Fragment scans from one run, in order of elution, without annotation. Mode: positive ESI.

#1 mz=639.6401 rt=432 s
# peak_mz;int
622.317;100
566.263;5
552.521;5
534.535;8
534.510;13
510.190;17
264.266;9
88.112;29

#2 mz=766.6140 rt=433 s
# peak_mz;int
766.610;100
764.121;2
763.604;3
752.612;1
749.566;1
707.568;1
625.555;1
581.535;4
389.303;1
188.087;1
187.082;2
186.077;7
185.076;5
184.073;15

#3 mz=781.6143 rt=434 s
# peak_mz;int
781.614;100
779.102;2
759.625;1
746.658;1
722.547;22
722.506;2
640.563;8
639.563;1
598.550;11
385.269;1
227.128;1
184.074;2

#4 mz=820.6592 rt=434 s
# peak_mz;int
762.597;100
761.530;6
184.073;70

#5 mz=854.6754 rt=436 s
# peak_mz;int
854.680;14
796.620;100
794.623;5
184.073;15

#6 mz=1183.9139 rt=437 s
# peak_mz;int
1183.926;79
1180.125;4
833.650;9
812.705;15
812.655;15
811.686;35
807.605;17
790.623;22
789.611;100
788.631;8
788.611;53
786.654;14
785.693;9
785.664;14
785.639;30
785.617;6
772.612;24
759.631;6
184.074;26

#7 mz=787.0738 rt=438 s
# peak_mz;int
768.644;6
185.076;20
184.073;100
125.000;4

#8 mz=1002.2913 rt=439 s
# peak_mz;int
1002.285;100
967.234;14
838.650;2
838.616;2
605.315;2
506.106;3
447.118;8
446.125;4
445.111;3
432.087;3
431.085;11
429.081;3
375.099;2
373.094;10
372.107;8
372.089;2
371.124;2
371.097;4
358.067;8
357.064;8
356.070;7
355.072;9
344.018;2
297.081;2
283.051;4
281.061;5
223.059;2
184.075;4

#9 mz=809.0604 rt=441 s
# peak_mz;int
789.618;5
788.618;11
749.564;100
748.559;10
721.560;8
625.572;84
624.563;9
580.538;10
184.074;38

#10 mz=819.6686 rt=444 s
# peak_mz;int
817.009;8
816.612;11
814.669;11
814.619;8
805.673;19
802.623;15
789.615;11
761.650;26
761.610;15
761.576;18
760.535;100
759.556;15
759.511;84
636.532;10
634.619;20
634.587;69
634.553;18
633.581;6
602.577;10
416.265;11
415.273;5
370.353;18
369.349;37
186.078;19
185.071;33
184.072;74

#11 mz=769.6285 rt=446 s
# peak_mz;int
751.596;12
734.591;4
708.561;4
628.602;100
628.538;14
610.586;36
605.549;4
580.529;4
578.524;4
311.293;5
262.252;6
184.073;12

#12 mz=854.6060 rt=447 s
# peak_mz;int
854.610;60
798.532;8
796.614;100
796.566;7
795.624;10
795.583;6
795.531;3
794.634;9
794.493;4
784.535;8
784.517;5
671.624;5
671.597;4
385.281;3
219.174;31
184.073;36

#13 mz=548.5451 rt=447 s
# peak_mz;int
548.544;100
531.404;12
282.279;20
264.267;59
249.950;5
227.177;10
222.898;10
222.790;5

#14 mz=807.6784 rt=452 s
# peak_mz;int
805.100;3
804.975;3
749.623;100
749.580;5
748.610;17
748.557;67
748.477;4
720.582;3
666.579;9
624.568;51
624.502;5
616.589;3
602.557;4
185.075;16
184.073;76

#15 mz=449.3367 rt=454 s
# peak_mz;int
449.340;79
428.310;5
419.827;5
419.811;6
419.313;100
410.309;18
386.360;7
262.251;7
240.031;5
222.030;3
184.073;5
162.948;12
59.063;64

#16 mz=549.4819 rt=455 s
# peak_mz;int
549.488;100
489.258;26
469.401;7
335.119;15
317.109;9
291.111;3
237.232;5
130.097;2

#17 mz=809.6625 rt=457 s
# peak_mz;int
799.664;3
791.660;28
750.575;100
750.507;7
629.606;10
626.584;54
262.254;3
184.074;14

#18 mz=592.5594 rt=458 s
# peak_mz;int
592.555;23
574.553;100
556.545;20
512.411;14
264.272;4
262.252;71
250.257;15
65.051;5

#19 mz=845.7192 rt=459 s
# peak_mz;int
845.717;16
787.668;100
184.074;22

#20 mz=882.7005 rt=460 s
# peak_mz;int
824.650;100
763.627;4
184.074;18

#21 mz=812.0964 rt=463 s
# peak_mz;int
809.651;93
793.660;10
788.674;8
787.667;62
782.631;4
782.121;8
777.599;7
776.596;23
752.584;52
751.580;11
750.577;23
652.594;11
630.602;3
628.586;33
627.589;5
626.584;18
184.074;100

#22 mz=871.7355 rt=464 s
# peak_mz;int
871.731;11
813.680;100
184.073;16

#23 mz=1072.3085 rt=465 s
# peak_mz;int
1072.301;100
1037.298;1
1037.263;7
1021.268;2
577.135;1
519.137;3
519.119;1
503.107;6
445.116;9
429.092;5
429.074;1
415.035;1
371.102;15
355.070;12
341.022;3
324.988;1
299.068;1
299.051;1
297.088;1
295.104;1
285.009;1
281.054;3
223.064;1
184.072;1

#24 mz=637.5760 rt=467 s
# peak_mz;int
620.533;10
602.522;100
601.519;4
340.293;13
339.290;12
338.278;11
337.274;10

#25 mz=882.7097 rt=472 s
# peak_mz;int
852.640;4
824.650;100
184.073;13

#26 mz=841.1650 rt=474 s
# peak_mz;int
841.158;70
835.688;4
835.631;14
811.611;6
787.567;6
782.602;11
782.548;18
781.551;11
776.606;17
652.610;9
631.623;8
495.392;8
383.238;9
185.076;13
184.074;100
166.060;5
124.998;8
86.100;4

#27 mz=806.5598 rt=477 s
# peak_mz;int
806.568;100
803.680;2
802.697;3
801.724;1
801.706;1
801.680;1
788.686;2
788.644;2
787.677;1
787.638;1
765.594;2
764.599;2
750.556;1
747.487;3
665.588;1
665.563;1
641.608;2
623.516;1
618.505;1
446.345;2
399.252;1
387.292;3
361.269;3
197.123;1
184.074;15
125.006;1

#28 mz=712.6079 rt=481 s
# peak_mz;int
712.610;100
695.563;6
652.452;23
537.485;26
523.479;16
523.458;16
495.409;8
467.386;7
467.366;27
453.348;13
439.340;58
369.353;9
155.097;4
118.088;4
118.044;5

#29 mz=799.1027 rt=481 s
# peak_mz;int
780.689;25
780.665;68
763.659;20
763.616;11
618.628;27
618.594;5
600.594;19
556.340;6
549.502;9
525.418;12
493.385;32
467.353;6
439.339;8
392.292;5
391.283;100
296.292;7
279.167;20
278.278;25
264.278;6
204.120;8
184.073;29
167.032;7
149.026;23
149.017;3

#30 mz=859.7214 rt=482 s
# peak_mz;int
859.730;38
842.577;3
801.734;3
801.693;100
801.661;38
758.573;17
184.072;49

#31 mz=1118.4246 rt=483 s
# peak_mz;int
1118.422;27
964.624;4
821.674;5
821.156;100
820.656;59

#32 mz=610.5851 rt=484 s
# peak_mz;int
577.530;15
575.502;44
355.073;100
281.050;20
221.083;9
149.045;22

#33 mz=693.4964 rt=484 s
# peak_mz;int
693.506;100
633.488;25
633.469;33
633.430;2
377.251;3
377.238;14
339.220;18
321.209;46
313.205;15
295.197;5
295.182;7

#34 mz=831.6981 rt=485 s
# peak_mz;int
831.691;100
829.002;5
814.686;1
772.479;1
744.577;1
669.656;2
651.650;1
185.077;1
184.073;21

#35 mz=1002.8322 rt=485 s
# peak_mz;int
1002.829;17
612.557;43
595.530;7
577.517;81
391.284;100
339.290;8
313.274;7
279.157;7
261.149;4
167.033;4
149.023;14

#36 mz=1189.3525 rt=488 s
# peak_mz;int
1189.346;100
900.658;2
879.200;1
878.671;4
833.696;2
798.577;1
658.651;1
644.552;1
643.528;3
638.580;3
620.609;1
620.590;1
605.547;1
603.531;7
602.597;4
594.576;9
577.591;1
576.568;12
568.498;1
551.574;1
533.525;2
477.502;3
391.297;2
391.277;1
339.293;3
279.162;1
59.065;3

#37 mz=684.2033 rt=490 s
# peak_mz;int
684.202;100
489.062;1
475.006;1
429.088;31
400.984;3
359.029;4
355.070;14
341.019;19
324.987;2
295.104;2
281.048;3
267.000;2
225.043;1
221.084;5
207.034;2
147.066;1

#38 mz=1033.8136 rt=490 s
# peak_mz;int
643.585;8
643.525;100
642.593;3
413.266;34

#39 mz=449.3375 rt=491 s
# peak_mz;int
449.336;63
428.344;15
59.063;100

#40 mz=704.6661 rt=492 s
# peak_mz;int
704.662;100
646.577;1
628.600;3
419.278;2
370.375;3
185.077;3
184.074;37
59.071;2
59.061;10

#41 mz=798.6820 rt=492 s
# peak_mz;int
798.677;55
780.665;100
636.624;4
618.617;39
600.607;11
391.285;11
264.269;16
250.254;3

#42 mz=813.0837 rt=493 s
# peak_mz;int
794.689;22
777.654;7
735.574;3
632.632;32
185.073;9
184.073;100

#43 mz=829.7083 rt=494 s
# peak_mz;int
821.711;12
817.698;3
816.686;4
815.697;10
811.687;100
797.713;4
778.587;3
654.630;3
649.630;32
648.626;10
633.639;6
631.636;10
631.617;20
630.625;5
619.609;6
265.270;4
264.270;13
185.077;10
184.073;93

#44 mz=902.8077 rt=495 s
# peak_mz;int
902.801;6
844.666;6
843.614;7
815.698;100
184.074;100

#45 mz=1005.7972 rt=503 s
# peak_mz;int
988.771;100
904.711;11
748.530;6
722.507;8
611.551;4
609.520;30
583.506;16
391.294;4
308.294;36
282.279;46
280.264;4

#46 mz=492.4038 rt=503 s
# peak_mz;int
492.400;32
475.331;5
475.299;15
475.285;6
475.189;9
419.239;28
363.195;4
363.167;27
307.108;15
251.041;15
227.178;11
222.897;5
222.792;3
102.128;100

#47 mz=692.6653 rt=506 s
# peak_mz;int
692.666;100
675.524;4
674.624;1
657.590;2
657.556;1
630.645;1
630.610;3
616.602;3
577.522;7
413.274;2
393.235;1
369.331;1
280.256;2
59.063;11

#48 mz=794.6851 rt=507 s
# peak_mz;int
794.684;100
792.091;1
792.071;1
759.644;2
759.587;1
735.516;2
717.285;1
632.640;2
617.551;1
616.648;1
616.613;2
614.622;3
605.564;1
605.539;1
602.615;2
577.498;1
507.429;1
503.409;1
496.399;1
495.402;1
494.402;1
494.384;1
282.283;2
264.269;12
247.239;1
184.073;7
173.079;1
146.982;1

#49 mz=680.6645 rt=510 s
# peak_mz;int
680.667;100
670.618;2
663.455;31
622.614;1
607.392;10
604.604;5
600.443;1
551.327;8
495.267;5
264.271;2
59.063;15

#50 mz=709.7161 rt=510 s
# peak_mz;int
709.716;100
630.610;5
622.616;13
604.606;23
586.593;5
264.269;6
88.113;44
88.082;2
59.063;3

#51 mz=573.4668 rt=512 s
# peak_mz;int
573.474;100
182.186;4
59.070;12
59.063;20

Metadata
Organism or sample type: Homo sapiens
Run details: clinical group: control; material: plasma
Study: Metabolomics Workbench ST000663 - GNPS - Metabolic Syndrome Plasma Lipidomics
